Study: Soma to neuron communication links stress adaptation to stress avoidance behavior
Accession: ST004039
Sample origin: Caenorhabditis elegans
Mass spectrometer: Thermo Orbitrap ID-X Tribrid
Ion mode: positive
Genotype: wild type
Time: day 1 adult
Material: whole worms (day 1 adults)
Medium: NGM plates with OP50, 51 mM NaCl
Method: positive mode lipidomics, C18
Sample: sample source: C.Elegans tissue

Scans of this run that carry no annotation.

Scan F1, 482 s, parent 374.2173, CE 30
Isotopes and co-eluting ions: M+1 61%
<peaks>
mz: 106.926, int: 78
mz: 173.633, int: 100
mz: 195.886, int: 85
mz: 231.842, int: 91
</peaks>

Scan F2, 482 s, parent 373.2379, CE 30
<peaks>
mz: 90.767, int: 90
mz: 107.678, int: 97
mz: 151.947, int: 100
</peaks>

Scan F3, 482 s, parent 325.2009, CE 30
<peaks>
mz: 75.786, int: 83
mz: 76.515, int: 82
mz: 130.452, int: 85
mz: 141.336, int: 100
mz: 211.466, int: 87
mz: 212.940, int: 78
mz: 259.794, int: 87
mz: 293.969, int: 87
</peaks>

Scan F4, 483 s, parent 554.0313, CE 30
<peaks>
mz: 103.135, int: 90
mz: 163.113, int: 99
mz: 200.956, int: 94
mz: 518.230, int: 100
</peaks>

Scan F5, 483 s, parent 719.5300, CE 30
<peaks>
mz: 91.052, int: 12
mz: 184.072, int: 100
mz: 185.077, int: 48
mz: 186.077, int: 22
mz: 220.089, int: 13
mz: 357.989, int: 13
mz: 361.202, int: 15
mz: 559.234, int: 15
</peaks>

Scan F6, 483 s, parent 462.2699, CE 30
<peaks>
mz: 87.039, int: 91
mz: 140.097, int: 99
mz: 148.982, int: 100
mz: 397.057, int: 99
mz: 427.954, int: 100
</peaks>

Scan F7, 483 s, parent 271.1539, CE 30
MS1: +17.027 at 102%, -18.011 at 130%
<peaks>
mz: 61.580, int: 96
mz: 72.186, int: 100
mz: 100.330, int: 94
</peaks>

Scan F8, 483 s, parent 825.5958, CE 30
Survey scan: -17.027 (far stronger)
<peaks>
mz: 146.982, int: 58
mz: 184.073, int: 38
mz: 487.223, int: 5
mz: 621.491, int: 7
mz: 643.469, int: 100
mz: 767.461, int: 24
</peaks>

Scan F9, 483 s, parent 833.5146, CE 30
<peaks>
mz: 184.073, int: 100
mz: 185.077, int: 29
mz: 186.077, int: 13
</peaks>

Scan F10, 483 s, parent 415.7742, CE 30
<peaks>
mz: 57.576, int: 58
mz: 73.076, int: 70
mz: 114.593, int: 65
mz: 119.086, int: 100
mz: 196.616, int: 63
mz: 329.522, int: 62
</peaks>

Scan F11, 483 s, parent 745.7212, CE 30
<peaks>
mz: 123.118, int: 41
mz: 216.124, int: 100
mz: 573.936, int: 55
mz: 605.525, int: 48
</peaks>

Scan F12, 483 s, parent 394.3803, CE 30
<peaks>
mz: 65.844, int: 87
mz: 80.597, int: 90
mz: 139.616, int: 83
mz: 202.433, int: 100
mz: 226.193, int: 97
</peaks>
